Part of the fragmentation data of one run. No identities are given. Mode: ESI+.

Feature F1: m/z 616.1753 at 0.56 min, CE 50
abundant [over 30%]: 497.1418 498.1484 557.1639 616.1731 | less abundant [10 to 30%]: 430.2904 483.1246 528.8985

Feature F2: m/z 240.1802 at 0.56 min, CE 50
abundant [over 30%]: 50.0605 57.1257 59.5336 73.1520 90.1319 167.3215

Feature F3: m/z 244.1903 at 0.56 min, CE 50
abundant [over 30%]: 50.9763 53.7423 78.9176 85.7729 210.5061

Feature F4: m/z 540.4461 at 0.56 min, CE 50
abundant [over 30%]: 89.0599 131.0325 213.0299 344.8040 389.1254 461.1485 465.5039

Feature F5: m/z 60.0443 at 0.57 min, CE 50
abundant [over 30%]: 43.0178 60.0443 | low abundance [up to 10%]: 42.0337

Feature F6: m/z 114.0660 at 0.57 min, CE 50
abundant [over 30%]: 44.0494 114.0663

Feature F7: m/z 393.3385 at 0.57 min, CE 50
abundant [over 30%]: 322.2528 | less abundant [10 to 30%]: 251.1668 306.7808 | low abundance [up to 10%]: 176.0658

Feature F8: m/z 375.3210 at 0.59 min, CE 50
abundant [over 30%]: 131.6775 220.6308 228.4335 267.7790 270.6624

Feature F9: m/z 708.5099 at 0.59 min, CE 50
abundant [over 30%]: 327.0780 383.1391 439.2029 495.2646 551.3287 607.3945 | less abundant [10 to 30%]: 162.9498 230.7343 251.0486

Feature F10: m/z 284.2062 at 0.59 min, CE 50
abundant [over 30%]: 76.0066 107.9167 144.0563 247.2347

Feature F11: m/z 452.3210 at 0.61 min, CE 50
abundant [over 30%]: 89.0601 362.1346

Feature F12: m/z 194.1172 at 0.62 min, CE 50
abundant [over 30%]: 135.0443 194.1180 | less abundant [10 to 30%]: 58.0653 86.0447

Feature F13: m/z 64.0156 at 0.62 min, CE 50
abundant [over 30%]: 50.2010

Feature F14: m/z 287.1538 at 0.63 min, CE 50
abundant [over 30%]: 97.0051 177.0676 180.0808 | less abundant [10 to 30%]: 81.0698 84.9945 95.0281 111.0205 124.8894 181.0894

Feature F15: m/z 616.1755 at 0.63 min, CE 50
abundant [over 30%]: 497.1411 498.1508 557.1581 616.1738 | less abundant [10 to 30%]: 73.0824 94.9544 241.1752 260.8152

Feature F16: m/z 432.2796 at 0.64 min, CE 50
abundant [over 30%]: 62.5996 69.6010 80.8166 89.0596 99.7082 394.8920

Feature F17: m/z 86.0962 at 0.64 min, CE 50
abundant [over 30%]: 86.0963

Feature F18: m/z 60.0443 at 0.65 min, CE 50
abundant [over 30%]: 43.0178 60.0443

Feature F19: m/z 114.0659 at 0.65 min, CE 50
abundant [over 30%]: 44.0494 114.0664 | less abundant [10 to 30%]: 90.8923

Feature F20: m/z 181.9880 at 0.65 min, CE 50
abundant [over 30%]: 58.1680 67.1583 79.4120 100.8200 110.8328 126.2190

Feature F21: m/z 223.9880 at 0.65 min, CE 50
abundant [over 30%]: 50.7957 53.1907 70.7171 90.5038 91.1989 94.5799 105.0356 121.0918 132.3165 151.0157

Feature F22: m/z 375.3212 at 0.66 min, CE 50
abundant [over 30%]: 55.8165 75.3594 80.5581 107.9167 129.2752 240.2881 264.2055 313.6003

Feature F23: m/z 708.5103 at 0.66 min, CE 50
abundant [over 30%]: 327.0782 383.1404 439.2028 495.2669 551.3284 607.3944

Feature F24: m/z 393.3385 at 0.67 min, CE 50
abundant [over 30%]: 322.2529 | less abundant [10 to 30%]: 251.1666 | low abundance [up to 10%]: 72.1059 87.9051 100.9893 114.0292 214.1017 236.1464

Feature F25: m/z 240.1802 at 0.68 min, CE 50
abundant [over 30%]: 56.2388 103.3822 107.8522 129.1011 131.2181 135.5617 142.2173 167.3938 211.7776

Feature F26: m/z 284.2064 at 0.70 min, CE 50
abundant [over 30%]: 53.1577 55.7088 61.8744 109.0174 121.9102 228.4266

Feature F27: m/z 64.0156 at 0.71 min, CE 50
abundant [over 30%]: 54.1688

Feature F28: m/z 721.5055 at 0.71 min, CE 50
abundant [over 30%]: 94.6880 106.7449 137.9660 238.5565 239.3477

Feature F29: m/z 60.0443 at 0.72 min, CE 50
abundant [over 30%]: 43.0178 60.0443

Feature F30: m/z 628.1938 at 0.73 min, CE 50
abundant [over 30%]: 73.0468 223.0644 225.0428 285.0099 355.0709 | less abundant [10 to 30%]: 91.0577 114.0737 149.0464 191.1958 207.0318 265.0193 266.9973 268.9802 281.0511 283.0306 299.0631 319.1879

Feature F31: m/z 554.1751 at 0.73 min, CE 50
abundant [over 30%]: 73.0469 225.0432 281.0503 285.0097 355.0706 | less abundant [10 to 30%]: 167.0235 172.8006 205.1453 299.0612 530.3825

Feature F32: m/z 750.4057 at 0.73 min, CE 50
abundant [over 30%]: 709.3794 750.4042 | less abundant [10 to 30%]: 219.0929 471.1509 693.3446 | low abundance [up to 10%]: 147.1169 191.1433 299.0253 331.1463 431.1213 487.1837 653.3149 677.3245 734.3776

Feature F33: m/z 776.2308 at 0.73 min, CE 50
abundant [over 30%]: 114.0733 149.0448 158.1311 164.0194 225.0427 268.9808 281.0530 285.0091 299.0608 355.0703 359.0317 708.5907

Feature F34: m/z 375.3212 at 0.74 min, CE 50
abundant [over 30%]: 126.9569 138.7741 148.7104 247.0555 294.5518

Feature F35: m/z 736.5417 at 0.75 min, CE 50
abundant [over 30%]: 89.4899 149.1894 393.7937 502.0526

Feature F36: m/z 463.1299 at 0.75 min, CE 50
abundant [over 30%]: 56.9787 119.0856 120.0888 215.9596 225.0430

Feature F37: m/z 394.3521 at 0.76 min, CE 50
abundant [over 30%]: 57.0700 71.0854 89.0601 91.8841 109.1009 392.0538

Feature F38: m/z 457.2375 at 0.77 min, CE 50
abundant [over 30%]: 119.0854 | less abundant [10 to 30%]: 93.9400 107.0858 113.0632

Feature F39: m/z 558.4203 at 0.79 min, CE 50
abundant [over 30%]: 59.0490 | less abundant [10 to 30%]: 77.5505 85.1028 95.3007 241.4391

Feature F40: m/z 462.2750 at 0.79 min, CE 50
abundant [over 30%]: 119.0865 120.0891 135.0805 | less abundant [10 to 30%]: 56.9109 79.9510 119.0960 136.0835

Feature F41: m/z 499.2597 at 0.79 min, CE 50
abundant [over 30%]: 59.0603 | less abundant [10 to 30%]: 102.9122 105.5194 146.9344 178.5461 243.4862

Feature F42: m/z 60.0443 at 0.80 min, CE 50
abundant [over 30%]: 43.0178 60.0443 | low abundance [up to 10%]: 42.0338

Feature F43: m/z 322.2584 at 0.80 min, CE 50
abundant [over 30%]: 50.7994 55.4582 101.2871 181.8976 198.0450

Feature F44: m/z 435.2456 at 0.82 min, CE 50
abundant [over 30%]: 74.4998 76.1816 87.0749 101.7035 119.9486

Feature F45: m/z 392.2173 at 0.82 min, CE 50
abundant [over 30%]: 59.4651 73.0761 102.6956 127.5114 225.4529 255.1128 283.1095

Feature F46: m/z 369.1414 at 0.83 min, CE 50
abundant [over 30%]: 50.0812 59.0494 59.3225 163.3350 216.4009 337.1194

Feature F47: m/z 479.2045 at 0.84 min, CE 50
abundant [over 30%]: 284.1167 318.1198 465.1867 | less abundant [10 to 30%]: 167.2040 297.1232 299.1443 406.1797 430.1085

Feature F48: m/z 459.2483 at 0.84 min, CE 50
abundant [over 30%]: 119.0854 | less abundant [10 to 30%]: 120.0885 135.0811 159.0584

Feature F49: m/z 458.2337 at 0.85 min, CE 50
abundant [over 30%]: 119.0854 | less abundant [10 to 30%]: 68.2839 135.3444 156.1123 280.6397

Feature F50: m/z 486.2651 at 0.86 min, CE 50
abundant [over 30%]: 119.0856 | less abundant [10 to 30%]: 90.0586 165.2011 189.8920

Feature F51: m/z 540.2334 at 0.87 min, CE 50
abundant [over 30%]: 69.8948 139.8421 255.1107 284.0586 389.1725 520.8206 | less abundant [10 to 30%]: 143.0985

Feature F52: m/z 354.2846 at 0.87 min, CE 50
abundant [over 30%]: 102.0873 195.2258 209.1965 218.0626 232.9756

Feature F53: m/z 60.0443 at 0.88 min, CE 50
abundant [over 30%]: 43.0178 60.0443

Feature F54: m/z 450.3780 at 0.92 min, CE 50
abundant [over 30%]: 86.0963 182.0755 344.3152 450.3781 | less abundant [10 to 30%]: 70.0654 84.0810 85.0283 263.7311

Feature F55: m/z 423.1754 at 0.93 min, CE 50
abundant [over 30%]: 70.9972 86.9736 103.9498 163.8690 180.7867 209.2560 224.8138 241.1944 260.0590 263.2758 267.3091 297.0810 298.2531 301.1832 306.6842 315.6774 325.2690 356.0259 363.6794 372.7688 394.8751 419.2605

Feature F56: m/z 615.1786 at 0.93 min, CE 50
abundant [over 30%]: 498.1476 499.1550 558.1650 | less abundant [10 to 30%]: 483.1282 484.1355 497.1465 | low abundance [up to 10%]: 473.4429

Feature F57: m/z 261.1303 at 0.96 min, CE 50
abundant [over 30%]: 130.0650 158.0596 261.1273 | less abundant [10 to 30%]: 68.9891 229.2589

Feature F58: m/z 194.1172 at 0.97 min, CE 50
abundant [over 30%]: 58.0651 107.0492 135.0439 194.1176 | low abundance [up to 10%]: 148.1122 176.0709

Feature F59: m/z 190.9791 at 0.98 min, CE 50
abundant [over 30%]: 63.4134 93.7302 105.9632 159.1410 183.4949 | less abundant [10 to 30%]: 47.5845

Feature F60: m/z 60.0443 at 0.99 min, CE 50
abundant [over 30%]: 43.0178 60.0443 | low abundance [up to 10%]: 42.0338

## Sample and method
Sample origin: Homo sapiens (uninfected)
Acquired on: Thermo Orbitrap Exploris 240
Treatment: vehicle (DMSO)
Health: uninfected
Material: red blood cells
Time: 8 h
Run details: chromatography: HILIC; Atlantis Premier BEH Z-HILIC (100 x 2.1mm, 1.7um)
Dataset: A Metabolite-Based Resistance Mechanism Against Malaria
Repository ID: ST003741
